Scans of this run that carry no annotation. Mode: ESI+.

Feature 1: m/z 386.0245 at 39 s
104.1065 3
112.8954 10
114.8908 3
120.9646 5
134.0249 8
134.0468 4
134.9836 5
136.0612 10
152.0560 4
163.9733 4
174.0178 4
174.0368 14
180.9035 3
185.9592 4
201.9304 6
203.0524 100
204.0551 9
205.0619 3
206.0548 5
207.0135 3
222.0291 3
234.9946 5
250.0914 3
250.9698 4
252.9726 4
296.0626 5

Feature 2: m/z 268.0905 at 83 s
119.0345 14
136.0611 100
137.0451 20
137.0639 6

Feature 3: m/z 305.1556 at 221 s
72.0795 4
84.0444 11
177.0338 5
305.1562 100

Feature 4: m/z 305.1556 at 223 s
84.0437 17
96.0432 5
130.0504 12
189.0454 6
305.1560 100

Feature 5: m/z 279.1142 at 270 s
90.0367 5
96.0424 3
102.0357 9
130.0319 12
130.0638 4
136.0620 10
160.9096 3
164.0517 4
195.9099 6
213.9237 8
221.1108 3
279.1150 100

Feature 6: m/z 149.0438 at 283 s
45.0158 5
61.0099 5
73.0464 18
75.0248 23
115.0017 11
128.9518 5
133.0126 100
134.0134 11
149.0448 13

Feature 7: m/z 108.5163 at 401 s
55.9341 29
57.9342 76
59.9293 6
65.9921 4
68.9931 8
72.9369 16
75.9874 4
77.9983 49
78.9983 48
79.9960 7
81.9368 15
82.9386 3
82.9960 19
83.9959 18
86.0051 5
87.0032 58
88.0039 100
89.0007 6
89.9887 4
93.0010 9
96.0076 11
97.0088 39
97.9998 19
98.9581 5
98.9974 4
99.9476 7
106.0139 8

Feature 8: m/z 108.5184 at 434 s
55.9337 12
57.9342 72
59.9297 6
68.9933 7
69.9937 3
70.9897 4
72.9359 12
74.9357 4
74.9961 3
77.9983 24
78.9985 66
79.9961 4
81.9365 9
82.9965 10
83.9382 3
83.9963 20
84.9454 3
86.0049 5
87.0034 31
88.0036 100
89.0019 11
93.0016 8
96.0079 7
97.0085 34
97.9995 20
98.9604 5
99.9472 5
106.0138 5

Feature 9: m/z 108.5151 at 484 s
55.9340 6
57.9340 76
59.9294 7
65.9919 4
69.9921 5
72.9369 4
74.9369 4
74.9969 3
77.9984 10
78.9983 57
79.9960 4
81.9360 5
82.9963 5
83.9961 22
84.9934 3
87.0034 19
88.0035 100
89.0017 7
93.0012 8
96.0086 3
97.0085 46
97.9529 3
97.9997 25
98.9606 5
99.9483 4
106.0144 8

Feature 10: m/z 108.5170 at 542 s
57.9343 79
59.9298 8
65.9924 4
69.9934 3
74.9969 4
77.9983 6
78.9985 61
79.9966 9
83.9966 24
84.9443 4
84.9939 5
87.0036 6
88.0038 100
89.0016 9
93.0013 8
97.0089 43
97.9533 3
97.9998 26
98.9607 6
98.9961 3
106.0145 7

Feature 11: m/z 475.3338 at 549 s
145.0743 4
162.0368 32
184.0724 6
191.0635 10
219.0942 100
220.0967 13
221.0907 5
475.3340 19

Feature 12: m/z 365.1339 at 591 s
86.0969 3
107.0861 3
163.0749 3
184.0725 5
243.1012 4
264.2674 4
365.1349 100

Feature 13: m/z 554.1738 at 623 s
73.0461 40
104.1053 10
184.0726 12
207.0323 42
208.0335 5
209.0281 3
223.0628 61
224.0639 13
225.0425 25
226.0417 4
266.9994 21
268.0005 7
281.0503 32
282.0519 8
283.0497 5
285.0094 10
297.0819 16
299.0614 15
300.0647 4
355.0702 26
356.0692 4
371.1003 100
372.1008 29
373.0985 14
552.4009 6

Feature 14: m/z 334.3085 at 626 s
77.0376 6
81.0692 3
95.0850 4
105.0328 47
106.0360 7
149.0590 100
150.0623 11

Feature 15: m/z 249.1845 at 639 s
42.0330 6
107.0617 6
118.0750 7
124.0862 100
125.0899 13
148.0869 8
149.0914 5
160.1254 6
161.0953 25

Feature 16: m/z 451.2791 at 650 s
69.0690 4
74.0967 3
125.0156 4
133.0851 3
165.0309 3
184.0759 3
208.0888 11
210.0854 8
240.2688 8
448.2913 3
448.3327 5
449.2959 4
449.3360 4
451.2810 100

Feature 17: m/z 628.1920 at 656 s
73.0464 40
91.0564 3
147.0656 4
149.0441 6
167.0544 4
207.0318 16
208.0316 4
223.0626 47
224.0635 10
225.0422 13
241.0746 4
266.9983 19
267.9988 6
281.0504 22
282.0510 4
285.0089 13
297.0813 12
299.0603 14
341.0175 6
355.0687 24
356.0702 8
357.0663 4
371.1000 100
372.1011 29
373.0979 11
445.1187 21
446.1196 6
447.1189 4

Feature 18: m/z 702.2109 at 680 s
73.0463 65
91.0566 6
147.0650 19
149.0434 14
167.0548 11
184.0725 43
207.0315 30
223.0631 71
224.0638 15
225.0418 21
266.9990 43
267.9992 7
281.0503 43
282.0520 14
285.0094 21
297.0817 22
298.0831 6
299.0608 28
300.0609 5
315.0944 9
341.0177 31
342.0189 9
343.0166 6
355.0697 67
356.0700 19
357.0668 7
359.0282 14
371.1007 100
372.1005 27
373.0975 15
429.0883 19
430.0882 6
445.1202 51
446.1209 15
447.1188 10
702.2137 12

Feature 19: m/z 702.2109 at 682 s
73.0462 66
91.0559 6
147.0649 16
149.0441 18
167.0539 7
184.0726 38
207.0320 18
223.0622 83
224.0632 12
225.0417 17
266.9983 36
267.9989 8
281.0496 40
282.0499 11
283.0486 7
285.0087 19
297.0819 30
298.0827 8
299.0607 24
315.0918 9
341.0164 26
342.0178 7
355.0692 57
356.0699 21
357.0681 7
359.0274 12
371.1005 100
372.1005 29
373.0968 13
429.0876 22
430.0876 6
431.0859 5
445.1194 52
446.1182 12
447.1176 7
702.2161 6

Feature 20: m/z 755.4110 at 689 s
184.0720 11
337.1038 100
338.1070 17

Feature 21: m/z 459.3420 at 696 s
95.0491 6
417.3172 5
419.3336 5
457.2684 5
457.3266 5
457.3492 6
459.3440 100

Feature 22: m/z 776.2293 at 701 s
73.0463 58
91.0569 6
147.0653 16
149.0440 20
167.0547 11
184.0726 54
207.0306 12
223.0625 53
224.0641 12
225.0428 11
225.0606 6
266.9980 41
281.0513 60
282.0516 15
285.0081 20
297.0817 25
299.0617 28
300.0619 8
341.0180 33
342.0175 12
355.0695 97
356.0706 31
357.0656 9
359.0257 14
360.0291 7
371.1013 100
372.1014 25
373.0966 10
389.1113 7
429.0883 14
445.1192 32
446.1201 13
503.1072 9
504.1084 6
519.1381 8
776.2332 15

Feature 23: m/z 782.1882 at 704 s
73.0450 3
124.9972 3
146.9817 3
184.0726 100
185.0770 7
337.1039 27
365.1353 14
779.5442 3
780.5532 15

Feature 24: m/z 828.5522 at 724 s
86.0957 15
95.0844 3
146.9806 35
184.0724 100
185.0742 4
623.5082 4
645.4839 20
646.4912 11
769.4788 7
828.5536 52

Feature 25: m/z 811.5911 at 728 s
184.0726 100
185.0757 13
186.0764 5
808.5811 11
809.5845 7

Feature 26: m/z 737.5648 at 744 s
86.0954 4
124.9994 5
184.0725 100
185.0754 13
186.0773 6
734.5607 13
735.5632 6

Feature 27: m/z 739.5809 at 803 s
86.0957 5
124.9986 5
184.0726 100
185.0759 19
186.0765 6
313.2730 4
599.5051 5
600.5078 3
736.5746 13
737.5804 8

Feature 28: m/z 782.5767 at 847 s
86.0959 6
124.9991 4
146.9811 21
184.0728 100
185.0750 3
577.5176 4
782.5676 21

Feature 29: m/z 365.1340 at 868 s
184.0735 15
264.2673 4
365.1348 100

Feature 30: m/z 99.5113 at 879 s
42.0337 8
56.9639 10
57.9340 68
59.9295 26
61.0072 5
74.9367 12
76.9324 8
78.9983 58
79.9963 21
80.9954 3
83.9966 19
84.9451 8
84.9939 6
88.0035 100
89.0020 34
89.9994 5
93.0010 8
94.0000 5
97.0085 32
97.9533 8
98.0012 32

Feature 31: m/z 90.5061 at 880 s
57.9341 100
59.9295 35
74.9367 3
78.9987 14
79.9957 5
84.9453 7
88.0040 16
89.0016 4

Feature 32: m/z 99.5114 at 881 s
56.9643 37
57.9341 100
59.9297 31
60.0436 3
60.9299 5
61.0067 19
61.9271 6
65.9638 5
65.9919 5
70.0121 25
74.9372 19
76.9334 6
78.9987 46
79.0173 14
79.9958 23
83.9960 21
84.9435 10
84.9929 6
88.0034 77
88.0231 17
89.0011 32
93.0008 5
97.0084 19
97.0281 5
98.0017 12

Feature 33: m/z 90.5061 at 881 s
54.9370 3
57.9342 100
59.9296 32
74.9364 4
78.9983 12
79.9961 3
83.9365 5
83.9973 5
84.9452 4
88.0037 24
89.0011 6

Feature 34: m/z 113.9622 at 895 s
55.9335 14
57.9340 83
59.9295 37
61.9269 4
63.9272 5
67.9341 5
70.9416 5
71.9289 3
72.9364 42
72.9903 4
74.9364 5
78.9982 52
79.9961 30
80.9940 7
81.9958 11
83.9959 30
84.9941 12
88.0034 100
89.0013 41
89.9996 7
91.0007 7
91.9991 3
93.0008 10
94.0008 4
97.0086 45
98.0008 29
98.9607 7
98.9972 10
100.0057 4
100.9432 3
100.9555 4
106.0138 10

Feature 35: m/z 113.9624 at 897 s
55.9340 18
57.9340 71
59.9295 40
61.9277 5
67.9344 7
70.9414 5
70.9908 4
71.9288 5
72.9364 53
73.9363 4
74.9357 3
78.9984 49
79.9962 26
81.9951 4
82.9943 3
83.9361 3
83.9959 18
84.9444 4
84.9933 8
88.0038 100
89.0017 43
90.0003 8
90.9472 4
91.0004 6
93.0016 10
93.9997 3
97.0089 44
98.0007 27
98.9597 6
98.9966 15
100.9418 4
106.0140 6
107.0131 4
108.9607 3
113.9617 3

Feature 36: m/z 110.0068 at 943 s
55.9339 28
57.9340 16
59.9292 5
68.9928 14
72.9360 24
76.9997 5
77.9978 76
78.9981 12
79.9959 5
81.9367 26
82.9956 33
86.0053 6
87.0034 100
88.0037 20
89.0013 7
96.0086 18
97.0085 11
97.9993 6
99.9473 11

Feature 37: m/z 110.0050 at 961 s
55.9337 38
57.9339 14
59.9292 4
68.9933 22
72.9367 17
76.9995 5
77.9981 67
78.9980 21
79.9973 5
81.9369 30
82.9959 19
83.9972 4
86.0062 9
87.0033 100
88.0038 20
88.9990 5
95.0118 4
96.0086 23
97.0073 6
98.0005 4
99.9468 11
105.0136 4

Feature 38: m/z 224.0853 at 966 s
53.9393 6
54.9469 5
55.9335 14
56.9418 61
57.9343 12
58.9420 8
72.9365 13
97.9681 100
99.9686 14
113.9624 19
116.9710 11
117.9792 16
118.9427 6
122.9717 7
125.0146 16
126.9673 16
127.0119 7
127.9748 13
139.9627 8
139.9844 7
141.9574 64
142.9616 8
143.9334 28
143.9588 35
145.9276 23
159.9692 16
161.9451 9
161.9696 8
163.9400 11

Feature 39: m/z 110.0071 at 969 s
55.9336 37
57.9341 17
59.9295 7
68.9925 8
69.9935 4
72.9365 20
76.9996 4
77.9979 59
78.9979 20
79.9965 3
81.9363 17
82.9371 5
82.9959 23
83.9965 8
84.9945 4
86.0055 7
87.0037 100
88.0037 21
89.0014 6
96.0091 11
97.0001 5
97.9995 11
99.9478 9

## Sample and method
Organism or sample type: Mus musculus
Mass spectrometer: impact II
Preparation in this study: 10 mg tissue extracted with acetonitrile:methanol:water 2:2:1, dried, resuspended in acetonitrile-water 1:1; RP C18 UHPLC (BEH C18) on Bruker Impact II QTOF, positive mode.
Material: lung
Method: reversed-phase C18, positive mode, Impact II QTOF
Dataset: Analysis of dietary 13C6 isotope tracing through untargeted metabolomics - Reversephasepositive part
